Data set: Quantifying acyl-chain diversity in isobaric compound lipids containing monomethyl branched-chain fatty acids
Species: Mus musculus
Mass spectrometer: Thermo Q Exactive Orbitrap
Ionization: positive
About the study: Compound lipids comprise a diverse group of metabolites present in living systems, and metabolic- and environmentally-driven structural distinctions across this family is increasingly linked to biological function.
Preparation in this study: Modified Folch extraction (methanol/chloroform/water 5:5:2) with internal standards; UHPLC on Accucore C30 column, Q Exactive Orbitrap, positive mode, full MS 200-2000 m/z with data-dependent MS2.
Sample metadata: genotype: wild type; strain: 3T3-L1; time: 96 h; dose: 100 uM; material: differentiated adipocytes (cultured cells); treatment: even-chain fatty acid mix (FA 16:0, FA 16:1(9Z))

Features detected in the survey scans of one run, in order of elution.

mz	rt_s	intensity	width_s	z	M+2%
440.206	1193	5.6e5	6	-	-
701.409	1193	4.7e5	4	-	-
613.554	1193	4.3e5	7	-	-
563.503	1194	2.7e6	7	1	11
776.520	1194	1.1e6	5	1	-
589.519	1194	1.0e6	8	-	-
708.575	1194	9.1e5	8	1	-
703.575	1194	9.1e5	8	-	-
820.739	1194	4.5e5	10	-	-
1378.025	1194	4.3e5	4	1	-
850.783	1194	4.2e5	9	-	-
1454.059	1194	9.7e5	6	1	49
1508.102	1194	9.5e5	6	1	-
746.511	1195	2.4e6	8	1	16
1428.041	1195	1.4e6	4	1	64
1478.058	1195	1.0e6	4	1	69
533.492	1195	1.0e6	5	1	-
361.273	1195	8.4e5	7	1	-
613.517	1195	7.8e5	6	1	-
1534.116	1195	6.5e5	5	1	-
780.553	1196	3.7e6	7	1	-
1474.063	1196	2.5e6	5	1	38
1448.047	1196	2.1e6	5	1	53
719.606	1196	1.8e6	7	1	-
484.281	1196	1.6e6	5	1	-
1398.032	1196	1.3e6	4	1	51
364.260	1196	1.2e6	7	-	-
584.511	1196	7.9e5	4	-	-
609.524	1196	7.9e5	7	-	-
825.649	1196	7.3e5	8	1	-
1504.073	1196	7.0e5	5	1	-
266.284	1196	6.7e5	6	-	-
696.496	1196	6.2e5	12	1	-
434.266	1196	5.8e5	7	-	-
390.276	1196	4.7e5	6	-	-
1458.090	1197	2.1e6	4	1	58
772.526	1197	1.5e6	9	1	-
1424.048	1197	1.1e6	5	1	52
1544.158	1197	9.6e5	14	1	-
1500.080	1197	9.2e5	4	1	-
1518.145	1197	8.2e5	5	1	-
1409.077	1197	4.4e5	3	-	-
851.661	1198	5.3e5	6	-	-
1484.104	1199	4.1e6	6	1	44
1468.132	1199	3.1e6	4	1	37
793.590	1199	9.8e5	7	-	-
1515.118	1199	4.2e5	8	-	-
1510.121	1200	3.1e6	7	1	49
556.493	1200	2.3e6	7	1	-
822.601	1200	1.2e6	7	-	-
521.456	1200	1.1e6	8	-	-
1434.089	1200	9.7e5	9	1	-
522.460	1200	6.0e5	5	-	-
285.242	1200	4.9e5	8	-	-
1536.134	1200	9.0e5	8	1	48
591.535	1200	8.7e5	8	1	-
632.523	1201	6.6e5	8	-	-
552.571	1201	5.6e5	8	-	-
1464.126	1201	4.5e5	9	1	-
1574.198	1202	8.7e5	9	-	-
800.608	1202	8.4e5	8	-	-
798.540	1202	7.9e5	17	1	-
824.614	1202	6.3e5	8	-	-
565.482	1203	1.6e6	6	1	-
809.584	1203	1.3e6	7	-	-
658.540	1203	4.4e5	5	-	-
1491.186	1204	1.9e6	6	1	49
756.590	1204	1.2e6	11	1	-
1542.144	1204	8.4e5	9	1	-
220.698	1204	5.9e5	9	-	-
753.590	1204	5.2e5	8	-	-
1568.159	1204	3.9e5	5	-	-
844.642	1205	5.2e5	4	-	-
1490.143	1205	4.9e5	7	-	-
769.556	1206	2.6e6	10	-	-
753.560	1206	2.1e6	7	-	-
760.472	1206	1.6e6	9	-	-
780.588	1206	1.1e6	7	1	-
1529.135	1206	6.8e5	6	-	-
1502.114	1206	6.6e5	7	1	-
728.551	1206	5.2e5	20	-	-
779.575	1206	4.1e5	9	-	-
1552.131	1207	1.4e6	5	1	-
1596.194	1207	1.4e6	6	1	68
1622.202	1207	6.4e5	4	1	-
584.488	1207	4.6e5	10	1	-
1620.192	1208	5.1e5	5	-	-
1508.164	1208	4.3e5	8	1	-
820.642	1209	4.2e6	7	1	13
762.537	1209	1.8e6	8	1	-
783.636	1209	1.2e6	7	1	-
889.580	1209	9.3e5	8	1	21
906.606	1209	7.6e5	7	1	-
651.533	1209	4.4e5	7	-	-
832.582	1210	2.4e6	9	1	22
758.605	1210	8.7e5	3	1	-
738.543	1211	4.2e6	8	1	-
610.503	1211	2.5e6	7	1	9
816.609	1211	8.4e5	6	1	-
264.268	1211	7.9e5	6	1	-
